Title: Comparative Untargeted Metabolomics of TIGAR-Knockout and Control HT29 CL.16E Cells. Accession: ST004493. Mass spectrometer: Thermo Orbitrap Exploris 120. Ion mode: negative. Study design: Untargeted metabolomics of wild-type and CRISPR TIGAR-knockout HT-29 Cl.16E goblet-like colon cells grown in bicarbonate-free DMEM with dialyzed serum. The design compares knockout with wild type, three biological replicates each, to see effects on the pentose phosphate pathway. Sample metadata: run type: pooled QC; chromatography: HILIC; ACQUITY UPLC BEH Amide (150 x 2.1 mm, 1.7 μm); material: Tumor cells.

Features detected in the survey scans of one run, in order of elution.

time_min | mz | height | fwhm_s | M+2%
1.39 | 847.5745 | 2.3e5 | 2 | -
1.39 | 473.1803 | 2.1e5 | 4 | -
1.39 | 800.4979 | 1.8e5 | 2 | -
1.40 | 821.5564 | 6.7e5 | 1 | -
1.40 | 778.5016 | 5.1e5 | 1 | -
1.40 | 849.5456 | 4.7e5 | 2 | -
1.40 | 870.6776 | 4.0e5 | 3 | -
1.40 | 793.5233 | 3.4e5 | 1 | -
1.40 | 515.3258 | 3.3e5 | 2 | -
1.40 | 700.4921 | 2.9e5 | 1 | -
1.40 | 616.4345 | 2.9e5 | 1 | -
1.40 | 780.5163 | 2.8e5 | 2 | -
1.40 | 445.0755 | 2.3e5 | 4 | -
1.40 | 819.5401 | 2.3e5 | 2 | -
1.40 | 449.3268 | 2.0e5 | 3 | -
1.40 | 684.4603 | 2.0e5 | 2 | -
1.40 | 876.2600 | 1.9e5 | 3 | -
1.40 | 754.5005 | 1.8e5 | 3 | -
1.40 | 903.5141 | 1.6e5 | 3 | -
1.40 | 397.1088 | 1.4e5 | 2 | -
1.40 | 831.5010 | 7.4e5 | 2 | -
1.40 | 398.2656 | 5.9e5 | 3 | -
1.40 | 847.5315 | 5.6e5 | 1 | -
1.40 | 821.5130 | 4.1e5 | 2 | -
1.40 | 917.0102 | 3.6e5 | 3 | -
1.40 | 802.0039 | 3.2e5 | 5 | -
1.40 | 399.1062 | 2.5e5 | 17 | -
1.40 | 605.6635 | 2.4e5 | 1 | -
1.40 | 727.4031 | 1.7e5 | 3 | -
1.41 | 553.3163 | 3.3e5 | 2 | -
1.41 | 929.7613 | 2.8e5 | 4 | -
1.41 | 947.7494 | 2.1e5 | 3 | -
1.41 | 889.5099 | 2.3e5 | 3 | -
1.41 | 804.0010 | 1.6e5 | 4 | -
1.41 | 941.3490 | 1.4e5 | 7 | -
1.41 | 893.5006 | 1.3e5 | 5 | -
1.41 | 929.6729 | 1.2e5 | 5 | -
1.42 | 851.5549 | 1.1e5 | 2 | -
1.43 | 527.2996 | 5.7e5 | 3 | 33
1.43 | 852.5680 | 4.6e5 | 3 | -
1.43 | 824.5362 | 3.3e5 | 4 | -
1.43 | 854.5795 | 3.0e5 | 4 | 29
1.43 | 918.7526 | 1.7e5 | 4 | -
1.43 | 464.9858 | 1.3e5 | 3 | -
1.43 | 840.7422 | 1.2e5 | 3 | -
1.43 | 946.3328 | 1.2e5 | 4 | -
1.43 | 481.9882 | 1.1e5 | 4 | -
1.43 | 518.6553 | 1.1e5 | 7 | -
1.43 | 786.5327 | 1.4e5 | 4 | -
1.43 | 783.5045 | 1.2e5 | 2 | -
1.43 | 810.5215 | 1.1e5 | 3 | -
1.43 | 960.3492 | 1.1e5 | 3 | -
1.43 | 675.0024 | 1.1e5 | 8 | -
1.44 | 828.5661 | 5.3e5 | 6 | -
1.44 | 926.5099 | 1.3e5 | 4 | -
1.44 | 695.6629 | 1.3e5 | 5 | -
1.44 | 924.5067 | 1.2e5 | 4 | -
1.44 | 864.0079 | 1.2e5 | 4 | -
1.44 | 621.9987 | 1.1e5 | 11 | -
1.44 | 830.5688 | 1.8e5 | 5 | -
1.44 | 525.2834 | 1.7e5 | 5 | -
1.44 | 876.7578 | 1.3e5 | 3 | -
1.44 | 948.7453 | 1.2e5 | 3 | -
1.44 | 906.7523 | 1.1e5 | 4 | -
1.45 | 864.5221 | 1.1e5 | 9 | -
1.46 | 799.3423 | 1.1e5 | 3 | -
1.47 | 487.3200 | 1.9e5 | 8 | -
1.47 | 841.2437 | 1.1e5 | 9 | -
1.50 | 806.5831 | 1.2e5 | 9 | -
1.51 | 840.7437 | 1.2e5 | 4 | -
1.53 | 805.5647 | 1.7e5 | 53 | -
1.53 | 397.1586 | 1.2e5 | 15 | -
1.54 | 733.5007 | 1.4e5 | 16 | -
1.54 | 555.2731 | 1.2e5 | 6 | -
1.56 | 471.3356 | 1.1e5 | 15 | -
1.56 | 399.0369 | 1.1e5 | 11 | -
1.57 | 509.2884 | 5.3e5 | 6 | -
1.57 | 498.2892 | 4.2e5 | 4 | -
1.57 | 502.2938 | 2.1e5 | 4 | -
1.57 | 666.0019 | 1.8e5 | 13 | -
1.57 | 402.0891 | 1.4e5 | 71 | -
1.57 | 715.4906 | 1.3e5 | 15 | -
1.57 | 572.3721 | 1.1e5 | 5 | -
1.59 | 457.1499 | 1.3e5 | 6 | -
1.59 | 1049.0183 | 1.2e5 | 6 | -
1.61 | 537.2680 | 1.5e5 | 8 | -
1.61 | 733.3304 | 1.5e5 | 10 | -
1.61 | 878.5199 | 3.7e5 | 24 | -
1.61 | 880.5210 | 2.9e5 | 26 | -
1.61 | 614.3826 | 2.5e5 | 6 | -
1.61 | 588.3671 | 1.6e5 | 5 | -
1.61 | 851.7559 | 1.6e5 | 3 | -
1.61 | 903.5065 | 1.4e5 | 18 | -
1.62 | 842.9861 | 1.8e5 | 17 | -
1.62 | 783.5046 | 1.2e5 | 2 | -
1.62 | 978.3463 | 1.1e5 | 9 | -
1.62 | 905.7567 | 1.8e5 | 23 | -
1.62 | 895.4959 | 1.4e5 | 6 | -
1.62 | 844.9801 | 1.3e5 | 3 | -
1.62 | 606.9937 | 1.2e5 | 11 | -
1.62 | 625.9920 | 1.1e5 | 4 | -
1.63 | 581.2949 | 2.0e5 | 8 | -
1.63 | 623.3317 | 1.4e5 | 10 | -
1.64 | 798.5189 | 1.7e5 | 8 | -
1.64 | 942.7625 | 1.4e5 | 13 | -
1.64 | 906.0069 | 1.3e5 | 12 | -
1.64 | 595.2887 | 1.1e5 | 3 | -
1.64 | 747.0044 | 1.4e5 | 11 | -
1.64 | 894.0034 | 1.2e5 | 7 | -
1.64 | 693.6668 | 1.1e5 | 4 | -
1.65 | 604.9970 | 1.5e5 | 9 | -
1.65 | 640.3322 | 1.5e5 | 12 | -
1.65 | 428.3188 | 1.3e5 | 12 | -
1.65 | 694.3304 | 1.2e5 | 17 | -
1.65 | 663.3626 | 1.2e5 | 1 | -
1.65 | 877.6564 | 1.1e5 | 9 | -
1.65 | 1035.0131 | 1.6e5 | 12 | -
1.65 | 915.5150 | 1.5e5 | 5 | -
1.65 | 763.3388 | 1.2e5 | 1 | -
1.66 | 698.3164 | 1.4e5 | 18 | -
1.66 | 927.3376 | 1.3e5 | 6 | -
1.66 | 941.0163 | 1.2e5 | 11 | -
1.66 | 849.7591 | 1.2e5 | 8 | -
1.67 | 444.2235 | 4.1e5 | 2 | -
1.67 | 749.6672 | 1.8e5 | 16 | -
1.67 | 1018.6761 | 1.6e5 | 15 | -
1.67 | 865.0064 | 1.5e5 | 7 | -
1.67 | 961.0145 | 1.5e5 | 7 | -
1.67 | 983.6660 | 1.4e5 | 17 | -
1.67 | 770.2546 | 1.4e5 | 2 | -
1.67 | 871.6741 | 1.4e5 | 19 | -
1.67 | 604.3314 | 1.3e5 | 7 | -
1.67 | 757.5016 | 1.3e5 | 3 | -
1.68 | 779.5584 | 3.8e5 | 23 | -
1.68 | 829.5719 | 2.7e5 | 9 | -
1.68 | 910.6734 | 1.8e5 | 5 | -
1.68 | 918.2567 | 1.8e5 | 8 | -
1.68 | 657.3343 | 1.4e5 | 4 | -
1.68 | 928.5170 | 1.4e5 | 2 | -
1.68 | 671.3437 | 1.3e5 | 5 | -
1.68 | 889.0116 | 1.3e5 | 7 | -
1.68 | 621.9986 | 1.2e5 | 3 | -
1.68 | 625.3212 | 3.0e5 | 7 | -
1.68 | 669.3472 | 2.5e5 | 7 | -
1.68 | 931.5050 | 2.4e5 | 2 | -
1.68 | 903.2611 | 2.0e5 | 7 | -
1.68 | 963.0112 | 1.8e5 | 6 | -
1.68 | 411.0877 | 1.7e5 | 9 | -
1.68 | 869.4669 | 1.6e5 | 9 | -
1.68 | 928.7645 | 1.5e5 | 21 | -
1.68 | 804.6668 | 1.4e5 | 13 | -
1.68 | 948.4990 | 1.2e5 | 8 | -
1.68 | 851.0050 | 1.2e5 | 2 | -
1.68 | 463.6544 | 1.1e5 | 3 | -
1.68 | 926.5124 | 1.1e5 | 4 | -
1.69 | 780.5672 | 3.4e5 | 9 | 43
1.69 | 575.3103 | 2.3e5 | 11 | -
1.69 | 876.5059 | 2.3e5 | 13 | -
1.69 | 941.5170 | 2.1e5 | 9 | -
1.69 | 872.3395 | 1.8e5 | 20 | -
1.69 | 539.3348 | 1.5e5 | 7 | -
1.69 | 730.5020 | 1.3e5 | 15 | -
1.69 | 1036.3442 | 1.2e5 | 4 | -
1.69 | 469.2836 | 1.1e5 | 18 | -
1.69 | 588.4760 | 1.1e5 | 15 | -
1.69 | 907.0024 | 1.1e5 | 2 | -
1.69 | 778.5529 | 6.8e5 | 27 | -
1.69 | 485.0915 | 3.8e5 | 14 | -
1.69 | 812.4989 | 3.2e5 | 23 | -
1.69 | 892.5072 | 2.3e5 | 4 | -
1.69 | 877.5064 | 2.1e5 | 16 | -
1.69 | 675.6677 | 2.0e5 | 7 | -
1.69 | 960.3495 | 1.5e5 | 16 | -
1.69 | 926.6736 | 1.4e5 | 8 | -
1.69 | 874.4839 | 1.4e5 | 25 | -
1.69 | 769.3312 | 1.4e5 | 5 | -
1.69 | 1034.0126 | 1.2e5 | 4 | -
1.69 | 771.2519 | 1.1e5 | 2 | -
1.70 | 801.3390 | 3.1e5 | 4 | -
1.70 | 751.5243 | 2.5e5 | 24 | -
1.70 | 962.3463 | 1.5e5 | 15 | -
1.70 | 862.5120 | 1.4e5 | 4 | -
1.70 | 919.2519 | 1.3e5 | 3 | -
1.70 | 442.1414 | 1.3e5 | 42 | -
1.71 | 910.0069 | 1.9e5 | 9 | -
1.71 | 783.5039 | 1.5e5 | 3 | -
1.71 | 933.5047 | 1.3e5 | 6 | -
1.71 | 479.9909 | 1.3e5 | 9 | -
1.71 | 747.6701 | 1.6e5 | 26 | -
1.71 | 910.4482 | 1.5e5 | 27 | -
1.71 | 851.7560 | 1.5e5 | 5 | -
1.71 | 763.3414 | 1.3e5 | 4 | -
1.71 | 639.6671 | 1.1e5 | 3 | -
1.72 | 851.4929 | 4.8e5 | 10 | -
1.72 | 916.0121 | 1.7e5 | 7 | -
1.72 | 782.0088 | 1.7e5 | 4 | -
1.72 | 732.9931 | 1.6e5 | 17 | -
1.72 | 976.0210 | 1.4e5 | 8 | -
1.72 | 799.5236 | 1.2e5 | 7 | -
1.72 | 912.4542 | 1.1e5 | 3 | -
